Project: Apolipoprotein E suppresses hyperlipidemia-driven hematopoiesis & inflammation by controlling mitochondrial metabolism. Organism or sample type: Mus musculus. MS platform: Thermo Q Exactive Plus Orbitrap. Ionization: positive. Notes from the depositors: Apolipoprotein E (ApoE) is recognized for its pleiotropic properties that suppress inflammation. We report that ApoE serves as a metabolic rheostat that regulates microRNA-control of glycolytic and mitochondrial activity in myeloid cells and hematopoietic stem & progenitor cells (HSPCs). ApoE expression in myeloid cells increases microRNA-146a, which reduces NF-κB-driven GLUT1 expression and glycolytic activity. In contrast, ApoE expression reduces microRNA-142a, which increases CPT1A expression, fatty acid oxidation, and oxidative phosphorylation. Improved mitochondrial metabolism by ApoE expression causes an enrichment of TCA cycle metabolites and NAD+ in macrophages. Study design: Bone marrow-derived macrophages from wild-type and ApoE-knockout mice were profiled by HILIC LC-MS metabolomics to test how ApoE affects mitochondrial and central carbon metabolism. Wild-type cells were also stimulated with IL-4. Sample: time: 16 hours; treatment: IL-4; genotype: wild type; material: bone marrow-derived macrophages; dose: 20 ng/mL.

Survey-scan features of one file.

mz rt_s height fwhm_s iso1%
104.1167 444 1.8e5 10 -
191.1241 444 1.3e5 7 -
146.0598 444 1.2e5 17 -
226.0908 446 1.1e6 10 -
88.0756 446 7.7e5 10 -
60.0810 446 6.4e5 10 -
225.0944 446 3.7e5 10 -
179.0403 446 3.7e5 41 -
250.1274 446 2.5e5 10 -
720.0531 446 2.2e5 38 -
167.0833 446 2.1e5 17 -
76.0756 446 1.8e5 12 -
389.0559 446 1.6e5 38 -
166.0956 446 1.6e5 8 -
86.0599 446 1.5e5 14 -
708.0716 446 1.3e5 34 -
417.5539 446 1.1e5 43 -
166.1666 446 9.6e4 17 -
166.0065 446 8.3e4 14 -
130.1590 446 8.0e4 79 -
132.0960 447 5.5e5 8 -
342.0437 447 3.8e5 46 -
268.1380 447 1.6e5 8 -
339.0478 447 1.6e5 39 -
338.0497 449 9.9e5 46 -
721.0530 449 8.3e5 41 -
425.1370 449 6.8e5 9 25
166.0803 449 4.8e5 15 -
177.0433 449 3.6e5 41 -
393.0500 449 3.2e5 48 -
442.0590 449 2.9e5 46 -
723.0501 449 2.3e5 24 -
495.0622 449 1.9e5 45 -
447.0512 449 1.9e5 24 -
190.0860 449 1.9e5 19 -
662.0582 449 1.7e5 38 -
132.0447 449 1.7e5 20 -
737.9887 449 1.3e5 65 -
149.0596 449 1.3e5 19 -
166.0770 449 1.2e5 19 -
656.0673 449 1.1e5 26 -
196.1177 449 9.4e4 24 -
166.0616 449 9.0e4 17 -
146.9801 451 1.8e6 21 -
707.0739 451 1.3e6 43 -
446.0532 451 7.8e5 45 -
79.2286 451 5.3e5 45 -
501.0533 451 4.9e5 43 -
336.0526 451 4.8e5 46 -
162.1123 451 3.2e5 7 -
79.2273 451 2.8e5 45 -
875.0692 451 2.6e5 36 82
503.0503 451 2.5e5 45 -
79.4492 451 2.2e5 41 -
871.0746 451 1.9e5 36 -
505.0470 451 1.1e5 17 -
557.0515 451 9.5e4 38 -
210.0792 451 8.8e4 10 -
499.0563 453 6.3e5 43 -
497.0592 453 5.2e5 41 -
554.0560 453 4.9e5 41 -
607.0588 453 3.5e5 39 56
134.1173 453 2.7e5 9 -
874.0708 453 2.7e5 41 -
180.1017 453 2.6e5 19 -
79.6724 453 2.0e5 43 -
78.7849 453 1.9e5 22 -
603.0641 453 1.7e5 43 -
78.7835 453 1.0e5 39 -
870.0757 453 1.0e5 19 -
60.0558 454 1.3e6 9 -
605.0614 454 3.2e5 43 -
873.0723 454 2.6e5 39 -
174.1123 454 1.7e5 14 -
472.5547 454 9.6e4 39 -
710.0686 456 4.7e5 43 -
285.0465 456 2.7e5 43 -
658.0637 456 2.0e5 24 -
418.5527 456 1.4e5 33 -
79.6710 456 1.0e5 39 -
79.8943 456 8.1e4 19 -
444.0561 458 7.5e5 45 28
553.0583 458 6.6e5 41 -
79.0067 458 4.2e5 26 -
79.4505 458 4.0e5 26 -
606.0612 458 2.8e5 38 -
550.0626 458 2.7e5 41 -
79.0054 458 2.3e5 41 -
120.1019 458 2.0e5 12 -
660.0615 458 1.8e5 46 -
419.5510 458 1.3e5 19 -
473.5530 458 9.6e4 36 -
471.5561 458 8.8e4 41 -
552.0598 459 6.2e5 45 -
448.0502 459 5.2e5 43 -
391.0530 459 2.8e5 48 -
287.0436 459 1.9e5 43 -
604.0639 459 1.4e5 39 -
340.0467 461 8.6e5 46 -
555.0544 461 2.8e5 41 -
